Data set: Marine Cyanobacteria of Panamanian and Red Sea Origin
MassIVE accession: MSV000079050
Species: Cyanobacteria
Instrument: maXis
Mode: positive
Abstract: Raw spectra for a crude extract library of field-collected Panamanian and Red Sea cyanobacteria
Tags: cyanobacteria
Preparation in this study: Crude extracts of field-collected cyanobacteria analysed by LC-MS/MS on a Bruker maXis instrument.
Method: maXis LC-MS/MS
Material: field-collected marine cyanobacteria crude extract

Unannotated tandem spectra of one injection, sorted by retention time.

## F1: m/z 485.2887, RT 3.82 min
209.1338 (33), 224.0849 (45), 252.1315 (62), 276.1279 (40), 304.1906 (65), 337.2572 (67), 343.1023 (29), 347.2907 (37), 412.2812 (97), 413.2823 (100), 430.2990 (44), 431.3076 (28), 448.3055 (27), 449.3043 (28), 452.1683 (38), 466.3153 (82), 467.3265 (40), 470.2878 (27)

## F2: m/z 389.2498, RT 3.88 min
149.0236 (6), 167.0375 (7), 177.0883 (67), 178.0943 (9), 205.1279 (10), 207.0992 (32), 223.1513 (7), 253.1416 (5), 283.1512 (100), 329.1837 (7), 359.2039 (21), 367.2292 (6), 373.1712 (4), 373.2509 (7), 387.2050 (5), 389.2487 (17)

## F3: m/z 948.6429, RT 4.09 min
251.1882 (6), 412.2855 (33), 413.2869 (7), 430.2988 (34), 431.2937 (7), 432.3066 (9), 448.3126 (14), 466.3203 (18), 467.3238 (14), 481.7054 (6), 483.3481 (6), 484.3430 (5), 488.2970 (100), 489.3014 (12), 490.3069 (7), 504.2615 (12), 931.6238 (22), 932.6262 (12)

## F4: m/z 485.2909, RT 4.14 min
199.1483 (33), 209.1351 (21), 213.1648 (20), 227.1409 (28), 241.1917 (21), 319.2406 (21), 320.2466 (20), 337.2530 (92), 412.2830 (100), 413.2733 (48), 430.2957 (54), 431.2968 (18), 448.3018 (30), 466.3172 (56), 467.2816 (16), 467.3164 (26), 470.2847 (54), 485.2879 (43)

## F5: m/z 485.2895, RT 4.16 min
183.1136 (12), 209.1311 (17), 213.1647 (24), 227.1456 (20), 241.1917 (17), 319.2399 (29), 337.2542 (43), 338.2535 (13), 412.2850 (91), 413.2761 (25), 430.2958 (89), 431.2965 (15), 448.3073 (50), 466.3170 (64), 467.3206 (32), 470.2871 (32), 476.2827 (16), 485.2893 (100)

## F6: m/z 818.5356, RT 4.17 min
227.1444 (7), 263.8511 (5), 332.2357 (5), 353.1973 (5), 353.2321 (18), 357.2043 (7), 412.2830 (11), 425.2078 (5), 448.3016 (6), 466.3159 (11), 470.2875 (6), 485.3707 (5), 488.2981 (100), 489.2996 (22), 490.3022 (12), 500.7740 (5), 818.5419 (5)

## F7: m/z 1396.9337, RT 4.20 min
337.2520 (5), 412.2835 (34), 413.2908 (7), 430.2960 (58), 431.2990 (11), 432.2971 (7), 448.3036 (56), 449.3121 (16), 466.3142 (100), 467.3204 (26), 468.3277 (6), 931.6250 (57), 932.6299 (35), 933.6271 (17), 1218.9929 (4), 1396.9291 (7)

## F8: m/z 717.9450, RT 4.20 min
319.2440 (18), 337.2518 (22), 375.2155 (13), 412.2832 (65), 413.2864 (28), 414.2893 (12), 427.2011 (10), 430.2957 (34), 431.2985 (15), 448.3115 (9), 449.3085 (12), 466.3138 (44), 488.3008 (32), 489.3029 (20), 504.2620 (100), 505.2669 (28), 522.2733 (12), 717.9473 (31)

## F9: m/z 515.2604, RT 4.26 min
237.1459 (5), 245.0324 (8), 312.0652 (7), 369.2776 (9), 389.1464 (9), 421.7208 (8), 513.2138 (10), 515.2573 (100)

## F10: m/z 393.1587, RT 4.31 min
105.0667 (10), 155.0913 (3), 167.0265 (4), 205.1322 (8), 214.1183 (12), 246.0938 (8), 254.0903 (4), 259.0846 (4), 261.1061 (6), 272.1306 (5), 273.1065 (9), 274.1115 (12), 289.0978 (20), 290.0932 (12), 302.1065 (7), 391.1886 (4), 391.2800 (4), 393.1603 (100)

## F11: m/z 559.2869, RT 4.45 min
166.0051 (7), 245.1170 (4), 249.1405 (5), 293.1342 (12), 371.1652 (4), 559.2891 (100)

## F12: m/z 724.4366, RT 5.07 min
248.1497 (5), 353.1680 (7), 388.8569 (4), 416.8469 (5), 437.1917 (100), 438.1918 (38), 438.3012 (5), 439.1954 (12), 453.1860 (4), 480.5331 (6), 483.0126 (6), 541.0430 (5)

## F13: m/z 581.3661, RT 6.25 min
169.0502 (7), 200.1047 (10), 269.0975 (7), 272.2845 (8), 278.7248 (7), 325.1733 (6), 509.2701 (5), 581.3627 (100)

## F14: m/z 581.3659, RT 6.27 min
183.1050 (6), 210.1232 (7), 304.0239 (7), 315.1953 (5), 339.1333 (7), 537.6612 (8), 581.3647 (100)

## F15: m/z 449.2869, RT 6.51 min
186.0820 (5), 337.1647 (6), 449.2872 (100)

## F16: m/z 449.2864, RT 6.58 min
156.0759 (4), 199.0977 (13), 329.2050 (6), 337.1664 (5), 358.3142 (6), 377.1884 (4), 447.2543 (5), 449.2885 (100)

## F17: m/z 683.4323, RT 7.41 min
107.0884 (6), 239.1657 (5), 300.0461 (5), 360.0520 (6), 436.1852 (4), 546.1620 (6), 629.2554 (5), 681.4729 (4), 681.7061 (6), 683.4331 (100)

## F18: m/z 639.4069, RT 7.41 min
155.6033 (7), 401.3005 (7), 639.4056 (100)

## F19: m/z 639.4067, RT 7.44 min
171.1175 (4), 227.1985 (3), 270.2035 (3), 337.2045 (3), 345.1858 (4), 376.1225 (4), 392.6700 (4), 457.2517 (3), 549.3530 (3), 553.3032 (6), 637.3615 (4), 639.4069 (100)

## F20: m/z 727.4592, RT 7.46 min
379.2647 (7), 412.0245 (9), 519.2421 (7), 706.4851 (6), 723.5001 (8), 727.4616 (100)

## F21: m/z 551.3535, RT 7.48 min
154.1158 (5), 155.0704 (4), 156.0754 (7), 184.1070 (5), 186.0888 (10), 199.0943 (6), 227.2134 (4), 272.1666 (5), 287.1500 (7), 329.1870 (5), 414.1831 (5), 425.2209 (4), 457.0918 (5), 465.2461 (10), 500.0625 (6), 537.0023 (5), 549.3700 (6), 551.3560 (100)

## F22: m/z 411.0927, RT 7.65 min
257.1522 (5), 258.9285 (6), 271.1532 (5), 397.2983 (5), 408.2023 (5), 408.2779 (3), 411.0950 (100)

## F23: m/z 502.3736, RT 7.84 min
121.0647 (13), 129.0713 (8), 135.0759 (13), 177.1103 (10), 190.1339 (10), 247.2054 (13), 248.2061 (7), 291.2292 (14), 292.2483 (12), 325.2069 (6), 337.2206 (8), 359.2079 (33), 360.2162 (10), 485.3482 (100), 486.3493 (24), 487.3492 (7), 500.4193 (6), 502.3716 (30)

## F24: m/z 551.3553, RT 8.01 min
142.0632 (3), 281.1517 (4), 293.1701 (3), 319.2177 (3), 360.0519 (5), 391.1971 (3), 425.2106 (5), 549.2448 (3), 551.3554 (100)

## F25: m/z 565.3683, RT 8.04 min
179.0381 (6), 293.1732 (100), 294.1760 (24), 295.1794 (9), 365.1187 (7), 403.6822 (7), 543.3315 (6), 562.4179 (7), 562.9603 (6), 565.3708 (11)

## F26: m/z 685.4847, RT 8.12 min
239.0870 (8), 251.1285 (9), 267.1828 (8), 355.2280 (5), 413.2618 (5), 585.0453 (7), 683.4448 (7), 685.4862 (100)

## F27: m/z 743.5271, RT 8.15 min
177.0527 (4), 177.0830 (3), 261.1570 (3), 489.7312 (4), 548.4271 (6), 695.7922 (5), 741.4688 (13), 743.5292 (100)

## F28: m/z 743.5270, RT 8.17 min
184.0715 (3), 219.7944 (4), 264.1869 (4), 291.2375 (3), 391.1953 (3), 409.2752 (4), 486.8128 (4), 522.0912 (5), 572.0566 (4), 711.5143 (4), 712.5468 (3), 741.4751 (13), 743.5257 (100)

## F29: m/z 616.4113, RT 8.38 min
115.0774 (36), 157.1026 (49), 174.0937 (30), 208.1215 (48), 209.1327 (46), 315.1638 (47), 327.2039 (47), 343.2205 (29), 344.2249 (36), 354.1911 (30), 408.6642 (34), 415.2583 (31), 416.2847 (39), 523.3430 (37), 525.3641 (37), 597.4097 (38), 614.4886 (60), 616.4161 (100)

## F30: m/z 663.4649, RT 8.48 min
121.1002 (6), 134.1360 (6), 136.9773 (6), 323.0866 (4), 389.2899 (5), 630.9467 (9), 660.9812 (7), 663.4646 (100)

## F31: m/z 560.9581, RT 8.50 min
127.0296 (23), 149.0602 (29), 150.9846 (10), 163.0371 (29), 177.0523 (16), 179.0334 (100), 186.0648 (9), 195.0810 (11), 199.0728 (12), 212.0851 (10), 227.0692 (22), 241.0840 (9), 250.0891 (9), 253.0844 (11), 461.0217 (9), 544.9528 (13), 558.9627 (33), 560.9588 (79)

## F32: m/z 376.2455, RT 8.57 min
164.1087 (14), 195.1209 (6), 243.1405 (6), 309.1696 (6), 310.1899 (5), 313.2113 (5), 338.1748 (8), 374.2512 (4), 376.2460 (100)

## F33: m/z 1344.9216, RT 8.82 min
539.0555 (8), 575.0255 (11), 609.0156 (8), 611.0045 (13), 613.0143 (7), 646.9825 (15), 647.9745 (11), 648.9744 (22), 649.9776 (14), 650.9801 (20), 680.9555 (47), 681.9652 (23), 682.9581 (87), 683.9565 (29), 684.9550 (100), 685.9529 (18), 686.9487 (42), 688.9428 (18)

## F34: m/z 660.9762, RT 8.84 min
108.9615 (8), 134.9762 (8), 136.9733 (8), 141.0700 (7), 168.0374 (9), 228.0463 (9), 263.0377 (6), 264.0246 (13), 265.0368 (7), 266.0633 (9), 279.0720 (8), 316.0771 (7), 388.0338 (12), 390.0263 (10), 424.0036 (9), 426.0063 (8), 658.9797 (39), 660.9782 (100)

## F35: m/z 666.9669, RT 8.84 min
134.9735 (7), 136.9773 (10), 141.0697 (6), 203.0882 (6), 243.0285 (6), 263.0414 (8), 278.0360 (6), 301.0056 (6), 429.0013 (6), 451.0852 (6), 463.9811 (8), 490.0482 (7), 598.9728 (6), 634.9534 (7), 662.9773 (15), 663.9744 (34), 664.9716 (100), 666.9675 (33)

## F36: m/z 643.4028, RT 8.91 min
208.1042 (7), 267.0476 (8), 319.2236 (8), 323.1661 (4), 325.2011 (11), 326.2012 (5), 341.1798 (100), 342.1819 (32), 343.1776 (9), 347.2008 (5), 359.1864 (4), 363.2524 (5), 388.2466 (4), 595.2870 (6), 640.3572 (4), 641.2750 (6)

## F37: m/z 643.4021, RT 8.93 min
325.2187 (5), 341.1792 (100), 342.1801 (14), 343.1809 (6), 359.1836 (10), 611.0204 (7), 641.2877 (4)

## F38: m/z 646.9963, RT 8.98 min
229.0538 (12), 264.0255 (17), 265.1318 (13), 281.0904 (12), 318.1736 (12), 462.0069 (15), 521.0558 (11), 557.0194 (19), 559.0263 (19), 573.0430 (12), 575.0362 (12), 595.0015 (15), 609.0145 (17), 611.0172 (19), 613.0156 (15), 643.4009 (11), 644.9995 (39), 646.9977 (100)

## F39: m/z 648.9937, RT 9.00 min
191.0783 (10), 238.0778 (7), 463.9816 (9), 465.9896 (10), 501.9675 (10), 523.0532 (9), 555.0501 (10), 557.0252 (12), 593.0053 (11), 595.0019 (19), 611.0209 (21), 613.0310 (12), 615.0161 (11), 646.0012 (8), 646.9948 (61), 647.4126 (8), 647.4573 (8), 648.9907 (100)

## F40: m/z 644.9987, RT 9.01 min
254.0698 (23), 267.0564 (21), 284.9885 (14), 317.1805 (18), 390.0484 (19), 426.0271 (18), 462.0043 (17), 463.9908 (16), 483.0800 (17), 503.0978 (17), 591.0136 (18), 593.0027 (16), 609.0180 (23), 610.0342 (17), 611.0162 (32), 612.0350 (26), 613.0370 (29), 645.0001 (100)

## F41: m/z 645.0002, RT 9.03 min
299.1779 (18), 335.1891 (20), 361.0709 (24), 390.0508 (24), 481.9455 (18), 481.9848 (19), 499.9790 (30), 539.0775 (23), 547.2770 (19), 557.0375 (24), 559.0331 (19), 565.8185 (18), 593.0089 (50), 609.0173 (27), 610.0303 (23), 611.0206 (57), 613.0258 (26), 644.9974 (100)

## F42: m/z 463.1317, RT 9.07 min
149.0429 (22), 207.0318 (44), 223.0631 (100), 224.0633 (28), 225.0430 (68), 226.0418 (20), 227.0405 (14), 265.0214 (15), 281.0500 (52), 282.0517 (18), 283.0323 (13), 297.0807 (43), 298.0828 (21), 299.0626 (84), 300.0621 (33), 301.0602 (11), 355.0693 (24), 371.1026 (24)

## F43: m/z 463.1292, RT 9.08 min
149.0441 (10), 207.0325 (29), 209.0315 (11), 223.0640 (100), 224.0653 (21), 225.0431 (83), 226.0429 (17), 227.0395 (9), 265.0228 (11), 281.0508 (42), 283.0398 (13), 297.0840 (31), 299.0608 (68), 300.0595 (31), 301.0580 (18), 355.0675 (22), 356.0707 (11), 371.0995 (20)

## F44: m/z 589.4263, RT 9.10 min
121.0997 (5), 269.1417 (4), 283.2655 (7), 337.1658 (8), 337.2055 (9), 486.2108 (6), 525.9296 (7), 589.4257 (100)

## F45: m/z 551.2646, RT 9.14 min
299.1964 (14), 433.2339 (7), 435.2165 (10), 448.1931 (6), 460.2226 (10), 461.2371 (15), 462.2240 (11), 463.2135 (7), 476.2423 (7), 495.2761 (10), 522.2267 (6), 523.2631 (9), 524.2809 (9), 533.2565 (40), 534.2635 (9), 548.3946 (6), 549.3847 (6), 551.2648 (100)

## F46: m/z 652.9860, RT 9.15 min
247.9676 (5), 267.0480 (6), 303.0295 (5), 326.0692 (9), 509.0625 (9), 559.0269 (6), 594.9907 (6), 613.0094 (8), 614.0197 (7), 615.0120 (12), 616.0117 (7), 617.0120 (9), 618.0302 (8), 648.9814 (7), 649.9948 (44), 650.9875 (100), 651.2687 (6), 652.9851 (48)

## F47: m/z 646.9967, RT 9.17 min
228.0495 (6), 265.0510 (12), 266.0565 (6), 390.0474 (8), 392.0464 (6), 426.0253 (13), 428.0191 (10), 555.0336 (6), 557.0322 (17), 591.0132 (6), 593.0097 (18), 595.0091 (8), 609.0221 (7), 611.0193 (20), 613.0196 (14), 615.0129 (5), 644.9979 (54), 646.9957 (100)

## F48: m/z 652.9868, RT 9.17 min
109.1032 (4), 193.0982 (5), 237.2237 (5), 258.0522 (5), 267.0548 (5), 559.0301 (7), 561.0383 (7), 595.0071 (6), 596.9999 (5), 612.0238 (5), 613.0120 (10), 614.0160 (8), 615.0128 (6), 617.0080 (6), 649.0005 (6), 649.9949 (38), 650.9915 (100), 652.9860 (49)

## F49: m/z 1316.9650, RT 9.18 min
525.0723 (26), 595.0275 (20), 597.0240 (32), 599.0195 (25), 631.0051 (34), 633.0008 (65), 634.0031 (40), 635.0004 (71), 636.9909 (32), 666.9802 (48), 667.9939 (16), 668.9769 (100), 669.9834 (39), 670.9756 (98), 671.9792 (21), 672.9731 (67), 673.9749 (21), 674.9733 (16)

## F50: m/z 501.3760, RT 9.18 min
424.1176 (6), 498.3158 (6), 499.3085 (4), 501.3742 (100)

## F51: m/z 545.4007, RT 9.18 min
106.0780 (7), 201.0527 (6), 293.1816 (30), 311.1892 (47), 312.1923 (17), 313.2016 (5), 329.1985 (8), 330.2065 (7), 449.3033 (4), 527.9612 (7), 543.3530 (7), 545.4011 (100)

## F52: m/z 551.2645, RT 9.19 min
294.1796 (5), 299.1953 (8), 311.1912 (4), 312.1921 (9), 449.2310 (4), 461.2314 (5), 463.2136 (5), 478.2495 (4), 479.2377 (5), 495.2727 (6), 522.2252 (4), 523.2675 (10), 524.2774 (5), 525.2836 (4), 533.2546 (19), 534.2551 (5), 549.3771 (5), 551.2654 (100)

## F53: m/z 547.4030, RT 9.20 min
224.1354 (7), 293.1804 (49), 294.1814 (8), 311.1902 (100), 312.1912 (11), 329.1980 (31), 349.1851 (6), 370.1675 (6), 435.2151 (11), 460.2230 (9), 461.2386 (7), 463.2138 (10), 494.2670 (12), 523.2634 (9), 524.2680 (7), 533.2530 (18), 545.4017 (83), 547.4025 (23)

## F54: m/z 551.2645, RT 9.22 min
299.1971 (20), 311.1884 (7), 312.1904 (8), 407.2188 (4), 421.2404 (6), 423.2500 (4), 435.2220 (9), 460.2269 (9), 461.2308 (13), 463.2133 (9), 495.2689 (8), 522.2322 (6), 523.2699 (7), 524.2769 (5), 533.2563 (34), 534.2615 (15), 549.2527 (5), 551.2652 (100)

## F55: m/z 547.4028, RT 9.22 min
293.1791 (33), 294.1844 (6), 311.1884 (53), 312.1899 (9), 329.1991 (15), 330.2027 (6), 460.2288 (6), 461.2262 (8), 463.2123 (9), 476.2567 (6), 477.2706 (11), 478.2367 (5), 521.2521 (7), 522.2457 (8), 523.2652 (5), 533.2477 (19), 545.4008 (100), 547.4044 (24)

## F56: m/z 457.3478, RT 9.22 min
154.8029 (6), 245.2248 (5), 325.2888 (6), 361.6613 (6), 454.3335 (4), 455.3013 (5), 457.3495 (100)

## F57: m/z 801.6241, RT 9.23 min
184.0839 (8), 293.1776 (53), 294.1820 (16), 297.1762 (10), 311.1877 (100), 312.1931 (30), 313.1959 (10), 326.2168 (8), 329.2008 (78), 353.2659 (15), 396.2209 (11), 487.2569 (8), 493.2999 (8), 547.4035 (78), 548.4070 (32), 549.4054 (9), 551.4015 (11), 799.4905 (11)

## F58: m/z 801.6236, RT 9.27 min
243.1402 (7), 293.1783 (44), 294.1858 (8), 309.1884 (7), 311.1911 (77), 312.1898 (16), 329.2009 (59), 330.1967 (9), 334.2178 (7), 474.2744 (8), 475.3093 (10), 487.3092 (9), 546.2032 (7), 547.4020 (100), 548.4056 (21), 549.3969 (10), 550.4303 (8), 715.4711 (8)

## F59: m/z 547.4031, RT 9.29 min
293.1799 (43), 294.1770 (12), 311.1896 (100), 312.1952 (21), 329.2001 (27), 330.1993 (13), 421.2366 (18), 422.2449 (11), 433.2057 (9), 434.1991 (9), 461.1946 (12), 475.2116 (9), 476.2198 (10), 493.2594 (22), 521.2579 (49), 522.2582 (36), 545.4029 (55), 547.4016 (18)

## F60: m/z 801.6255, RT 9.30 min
268.0059 (4), 293.1783 (53), 294.1826 (5), 308.1299 (4), 311.1899 (100), 312.1940 (14), 329.2010 (29), 330.1975 (12), 344.1292 (4), 469.3679 (5), 470.7865 (4), 547.1570 (4), 547.4023 (76), 548.4063 (21), 549.4138 (6), 799.4680 (5)

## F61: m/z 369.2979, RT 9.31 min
129.0680 (6), 132.1028 (17), 133.0980 (8), 237.2221 (11), 293.1776 (14), 299.2041 (5), 311.1880 (6), 322.3099 (5), 327.2455 (7), 333.2704 (8), 351.2741 (8), 367.2502 (9), 369.2973 (100)

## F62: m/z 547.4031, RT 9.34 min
293.1773 (37), 294.1813 (8), 311.1877 (100), 312.1938 (20), 329.2008 (33), 330.2087 (9), 420.2290 (5), 421.2372 (10), 433.2041 (10), 461.1952 (6), 493.2595 (6), 503.2408 (7), 505.2207 (5), 521.2545 (25), 522.2591 (14), 523.2502 (5), 545.3989 (11), 547.4050 (17)

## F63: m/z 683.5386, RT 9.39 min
161.1263 (8), 173.0791 (7), 349.2757 (8), 353.2664 (100), 353.7491 (7), 354.2663 (10), 355.1693 (9), 355.2760 (10), 391.2201 (7), 430.2127 (8), 537.0487 (8), 539.0385 (8), 540.0582 (7), 610.9925 (9), 648.9861 (10), 649.9816 (11), 680.4221 (8), 681.4077 (18)

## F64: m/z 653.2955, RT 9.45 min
116.0707 (8), 323.1806 (9), 345.2303 (14), 349.2115 (14), 459.2179 (8), 461.2260 (8), 471.2291 (8), 473.2235 (9), 505.2269 (10), 575.2628 (19), 576.2702 (11), 593.2692 (13), 635.2833 (65), 636.2894 (27), 637.2985 (9), 651.2896 (10), 651.4745 (9), 653.2960 (100)

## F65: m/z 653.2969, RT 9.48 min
180.0660 (6), 267.1220 (9), 323.1836 (6), 338.9824 (6), 343.1974 (7), 349.2054 (7), 461.2299 (7), 473.2312 (6), 517.2575 (9), 527.3001 (6), 575.2609 (22), 576.2680 (7), 593.2715 (7), 607.2507 (6), 635.2855 (70), 636.2847 (32), 637.2906 (7), 653.2953 (100)

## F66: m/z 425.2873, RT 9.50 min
311.1347 (6), 325.2726 (5), 365.1865 (9), 422.2587 (6), 423.2544 (11), 425.2870 (100)

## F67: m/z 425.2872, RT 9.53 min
208.1216 (7), 325.2714 (7), 327.2348 (10), 328.2352 (5), 329.2487 (7), 341.2096 (8), 389.3388 (8), 409.3491 (5), 422.2595 (19), 423.2671 (9), 425.2894 (100)

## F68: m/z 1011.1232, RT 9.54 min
354.2935 (4), 681.1707 (4), 681.4122 (100), 681.9149 (44), 682.4183 (49), 682.9177 (8), 683.4203 (15), 684.4198 (5), 1011.1294 (5)

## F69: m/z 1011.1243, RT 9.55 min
681.4141 (100), 681.9160 (30), 682.4163 (44), 682.9241 (5), 683.4194 (12)

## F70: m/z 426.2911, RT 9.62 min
107.0862 (23), 149.0199 (15), 181.1195 (20), 195.0645 (16), 248.1776 (20), 291.3390 (20), 320.1992 (20), 325.2726 (43), 326.2813 (23), 337.2066 (31), 423.2661 (16), 424.4014 (18), 426.2933 (100)

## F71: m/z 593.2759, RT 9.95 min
235.1358 (4), 446.2142 (4), 447.2133 (6), 448.2227 (4), 459.2480 (4), 460.2251 (6), 474.2254 (4), 487.2522 (5), 505.2281 (5), 518.2267 (5), 531.2368 (5), 533.2532 (32), 534.2614 (10), 535.2518 (8), 590.3633 (9), 591.2604 (20), 591.3605 (7), 593.2758 (100)

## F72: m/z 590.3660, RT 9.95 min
139.0378 (16), 255.1466 (12), 447.2198 (14), 460.2215 (28), 461.2303 (14), 470.3292 (13), 474.2396 (16), 477.2678 (15), 487.2468 (14), 505.2249 (23), 530.3636 (14), 531.2338 (30), 533.2511 (100), 534.2509 (41), 566.2823 (13), 588.3479 (13), 588.4161 (19), 590.3643 (42)

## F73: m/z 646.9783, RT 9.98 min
136.9694 (9), 168.0378 (10), 193.1037 (8), 227.0654 (8), 228.0522 (8), 354.0691 (11), 390.0513 (8), 392.0517 (8), 393.0414 (8), 426.0359 (8), 428.0166 (19), 464.0056 (14), 580.9937 (9), 581.9688 (8), 609.0029 (10), 612.0095 (8), 644.9828 (100), 646.9773 (99)

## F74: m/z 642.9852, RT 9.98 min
129.0714 (17), 265.0576 (16), 267.0485 (17), 390.0482 (33), 392.0350 (18), 426.0244 (44), 428.0104 (16), 433.0919 (28), 471.0692 (16), 539.2509 (15), 543.0070 (19), 545.0092 (31), 552.2735 (15), 574.9980 (16), 609.0056 (18), 639.2888 (19), 641.2996 (21), 642.9807 (100)
